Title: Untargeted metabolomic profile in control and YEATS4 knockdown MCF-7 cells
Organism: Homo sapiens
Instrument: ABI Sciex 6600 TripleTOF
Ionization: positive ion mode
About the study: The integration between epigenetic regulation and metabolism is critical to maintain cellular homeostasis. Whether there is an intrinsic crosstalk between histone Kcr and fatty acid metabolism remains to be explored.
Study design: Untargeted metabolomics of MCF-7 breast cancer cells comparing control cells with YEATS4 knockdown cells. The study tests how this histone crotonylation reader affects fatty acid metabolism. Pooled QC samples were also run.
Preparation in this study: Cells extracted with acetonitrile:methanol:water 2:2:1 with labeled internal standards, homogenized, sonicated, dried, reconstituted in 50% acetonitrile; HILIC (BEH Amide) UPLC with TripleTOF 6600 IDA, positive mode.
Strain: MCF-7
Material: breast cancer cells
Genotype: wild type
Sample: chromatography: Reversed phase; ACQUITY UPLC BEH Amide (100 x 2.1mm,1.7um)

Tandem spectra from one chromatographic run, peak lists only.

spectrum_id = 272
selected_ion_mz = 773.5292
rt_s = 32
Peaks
[398.259]=100
[376.274]=54
[393.305]=15
END

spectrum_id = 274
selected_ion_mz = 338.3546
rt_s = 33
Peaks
[83.089]=100
[69.074]=86
[97.103]=76
[95.088]=57
[57.072]=56
[71.087]=52
[55.056]=48
[121.108]=46
[100.078]=42
[81.072]=41
[135.118]=36
[111.120]=33
[85.103]=26
[149.137]=24
[114.092]=24
[109.108]=22
[86.062]=21
[128.113]=21
END

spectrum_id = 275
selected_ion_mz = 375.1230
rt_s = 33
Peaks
[291.207]=100
[57.070]=72
[207.143]=19
[234.133]=11
[318.193]=10
[332.240]=7
[69.072]=5
[190.121]=5
[259.154]=5
[274.180]=5
[83.087]=4
[97.107]=4
[123.089]=4
[206.135]=4
[85.067]=3
[107.090]=3
[111.120]=3
[121.101]=3
END

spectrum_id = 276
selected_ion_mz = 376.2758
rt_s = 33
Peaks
[302.200]=100
[293.196]=54
[292.215]=42
[209.136]=26
[57.071]=23
[358.265]=11
[275.186]=10
[218.135]=5
[219.122]=3
[210.121]=2
[126.058]=2
[208.154]=1
[125.074]=1
[274.201]=1
END

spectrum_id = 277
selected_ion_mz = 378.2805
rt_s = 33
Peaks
[376.280]=100
[378.281]=85
[302.200]=32
[293.196]=15
[292.213]=13
[209.139]=6
[57.071]=5
[358.263]=4
[304.204]=4
[275.188]=4
[295.204]=3
[294.215]=3
[218.139]=2
[303.200]=2
[360.266]=1
[210.140]=1
END

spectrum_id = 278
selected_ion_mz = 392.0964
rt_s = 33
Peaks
[378.278]=100
[308.205]=32
[374.254]=14
[57.072]=13
[207.119]=9
[304.204]=6
[224.146]=5
[149.026]=4
[295.202]=4
[294.194]=3
[290.194]=3
[303.204]=2
[360.277]=2
[150.033]=1
[210.146]=1
[219.126]=1
[256.266]=1
[293.208]=1
END

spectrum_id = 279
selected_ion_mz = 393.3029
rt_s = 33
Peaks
[376.280]=100
[302.200]=27
[293.199]=20
[292.213]=10
[358.265]=6
[209.136]=6
[377.270]=5
[57.072]=3
[375.125]=3
[275.186]=2
[377.445]=2
[218.137]=1
END

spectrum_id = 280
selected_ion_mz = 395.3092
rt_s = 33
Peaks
[378.281]=100
[376.274]=50
[302.200]=3
[293.196]=2
[377.273]=1
END

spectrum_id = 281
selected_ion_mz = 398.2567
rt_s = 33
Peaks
[398.259]=100
[378.281]=36
END

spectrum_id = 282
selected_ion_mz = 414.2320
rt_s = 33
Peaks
[398.259]=100
[414.231]=77
[89.061]=10
[271.163]=9
[85.104]=8
[121.067]=7
[71.086]=7
[133.087]=6
[165.097]=5
[45.034]=4
[209.130]=2
[93.070]=2
[291.241]=2
[57.071]=1
[119.085]=1
[127.146]=1
[147.085]=1
[177.120]=1
END

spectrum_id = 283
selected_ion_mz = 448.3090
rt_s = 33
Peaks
[391.264]=100
[289.191]=50
[307.202]=22
[431.282]=19
[306.190]=8
[414.225]=8
[376.280]=7
[57.072]=7
[373.246]=3
[330.194]=2
[165.099]=1
[246.136]=1
[347.217]=1
[390.264]=1
[238.128]=1
[278.169]=1
[323.194]=1
END

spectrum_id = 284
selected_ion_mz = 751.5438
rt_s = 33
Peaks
[376.274]=100
END

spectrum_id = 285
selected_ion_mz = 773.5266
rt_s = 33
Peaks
[398.259]=100
[376.274]=94
[773.526]=1
END

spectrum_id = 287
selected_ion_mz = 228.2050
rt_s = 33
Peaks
[95.089]=100
[67.058]=93
[81.072]=70
[55.057]=54
[109.107]=46
[69.073]=21
[83.090]=21
[65.043]=16
[41.041]=10
[53.042]=10
[88.079]=10
[91.059]=10
[93.076]=10
[97.107]=10
[99.085]=10
[123.125]=10
[43.058]=5
[48.058]=5
END

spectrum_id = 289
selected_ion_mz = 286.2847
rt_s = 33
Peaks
[86.061]=100
[268.275]=57
[57.069]=22
[100.083]=18
[43.054]=13
[69.073]=13
[85.106]=13
[104.078]=13
[226.259]=13
[41.037]=9
[71.088]=9
[81.067]=9
[83.090]=9
[88.082]=9
[93.069]=9
[97.103]=9
[107.095]=9
[114.093]=9
END

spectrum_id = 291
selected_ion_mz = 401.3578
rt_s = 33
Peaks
[401.355]=100
[383.340]=40
[105.074]=39
[95.089]=20
[365.330]=13
[157.105]=13
[81.076]=10
[175.115]=9
[161.138]=8
[69.072]=7
[119.089]=6
[159.119]=5
[93.076]=5
[97.069]=5
[163.119]=5
[177.137]=5
[257.203]=5
[67.055]=4
END

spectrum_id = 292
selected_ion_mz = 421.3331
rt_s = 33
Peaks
[376.277]=100
[401.355]=4
[383.349]=2
[46.068]=1
[404.309]=1
END

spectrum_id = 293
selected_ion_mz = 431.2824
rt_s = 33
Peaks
[289.189]=100
[376.280]=72
[391.270]=48
[307.199]=47
[306.192]=29
[57.071]=18
[222.139]=11
[246.138]=6
[287.211]=6
[330.194]=6
[373.249]=6
[72.975]=4
[81.072]=4
[123.122]=4
[205.134]=4
[261.035]=4
[269.208]=4
[347.219]=4
END

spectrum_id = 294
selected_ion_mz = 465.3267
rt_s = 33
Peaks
[376.271]=100
[289.184]=9
[90.094]=8
[57.072]=6
[60.047]=5
[88.077]=5
[95.092]=3
[195.128]=3
[262.121]=3
[306.202]=3
[307.211]=3
[308.207]=3
[309.222]=3
[324.195]=3
[346.188]=3
[375.247]=3
[377.286]=3
[378.289]=3
END

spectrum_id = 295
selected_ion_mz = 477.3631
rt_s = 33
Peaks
[60.046]=100
[102.095]=64
[376.274]=20
[43.018]=2
[101.073]=1
[378.278]=1
END

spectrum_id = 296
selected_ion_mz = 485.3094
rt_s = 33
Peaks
[133.106]=100
[91.056]=7
[102.092]=3
[60.047]=3
[147.081]=3
[105.072]=3
[376.285]=3
[149.101]=2
[127.080]=1
[153.099]=1
[171.108]=1
END

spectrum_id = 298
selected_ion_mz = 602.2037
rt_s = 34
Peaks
[391.053]=100
[585.182]=87
[133.090]=45
[89.062]=45
[435.081]=43
[479.105]=24
[177.118]=12
[45.036]=8
[497.125]=3
[541.160]=3
[73.067]=3
[149.100]=3
[523.145]=3
[602.200]=3
[151.099]=2
[153.093]=2
[171.110]=2
[189.119]=2
END

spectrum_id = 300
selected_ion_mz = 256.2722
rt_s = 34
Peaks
[69.072]=100
[88.082]=100
[95.088]=57
[67.054]=43
[81.071]=43
[102.093]=43
[41.039]=28
[57.073]=28
[71.088]=28
[74.065]=28
[79.057]=28
[83.089]=28
[97.101]=28
[109.113]=28
[147.126]=28
[43.049]=14
[51.995]=14
[55.055]=14
END

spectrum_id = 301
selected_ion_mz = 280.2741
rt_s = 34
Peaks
[149.027]=100
[150.031]=72
[69.069]=38
[95.089]=32
[81.071]=30
[83.087]=25
[55.056]=14
[57.070]=13
[67.055]=12
[97.106]=11
[109.101]=11
[107.086]=9
[201.056]=9
[202.050]=9
[256.279]=9
[93.074]=7
[101.063]=7
[119.085]=7
END

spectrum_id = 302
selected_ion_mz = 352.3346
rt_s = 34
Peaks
[95.088]=100
[67.055]=92
[81.068]=66
[69.069]=64
[121.101]=53
[135.123]=42
[55.056]=32
[57.071]=32
[107.090]=32
[119.089]=32
[123.119]=32
[71.090]=21
[79.059]=21
[83.090]=21
[91.056]=21
[93.079]=21
[105.075]=21
[109.110]=21
END

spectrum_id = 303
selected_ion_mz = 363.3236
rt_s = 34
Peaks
[57.069]=100
[67.058]=100
[71.088]=100
[85.067]=100
[89.055]=100
[93.072]=100
[109.102]=100
[129.074]=100
[280.096]=100
[363.321]=100
[75.052]=50
[81.071]=50
[95.085]=50
[97.103]=50
[119.089]=50
[121.106]=50
[123.120]=50
[132.087]=50
END

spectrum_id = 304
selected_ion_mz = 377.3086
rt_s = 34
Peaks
[303.202]=100
[294.201]=67
[293.213]=49
[57.070]=33
[359.266]=24
[302.199]=22
[209.134]=21
[210.140]=20
[276.187]=16
[292.213]=14
END

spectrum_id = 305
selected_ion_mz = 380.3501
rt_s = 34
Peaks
[377.278]=100
[303.202]=6
[294.206]=4
[293.216]=4
[89.061]=3
[45.033]=2
[133.090]=2
[209.134]=2
[302.207]=2
[359.261]=2
[363.257]=2
[57.070]=1
[210.144]=1
[218.133]=1
[276.187]=1
END

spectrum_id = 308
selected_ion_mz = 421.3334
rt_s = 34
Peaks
[119.089]=100
[376.274]=87
[293.194]=3
[46.065]=2
[91.056]=2
[415.333]=2
[302.199]=1
END

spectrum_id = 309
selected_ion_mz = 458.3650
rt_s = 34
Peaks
[133.090]=100
[89.062]=98
[315.194]=69
[121.067]=61
[165.097]=59
[71.087]=50
[376.274]=46
[291.243]=42
[45.035]=35
[85.104]=33
[209.124]=31
[247.213]=22
[57.070]=20
[148.007]=17
[441.339]=12
[177.113]=10
[227.133]=9
[127.149]=6
END
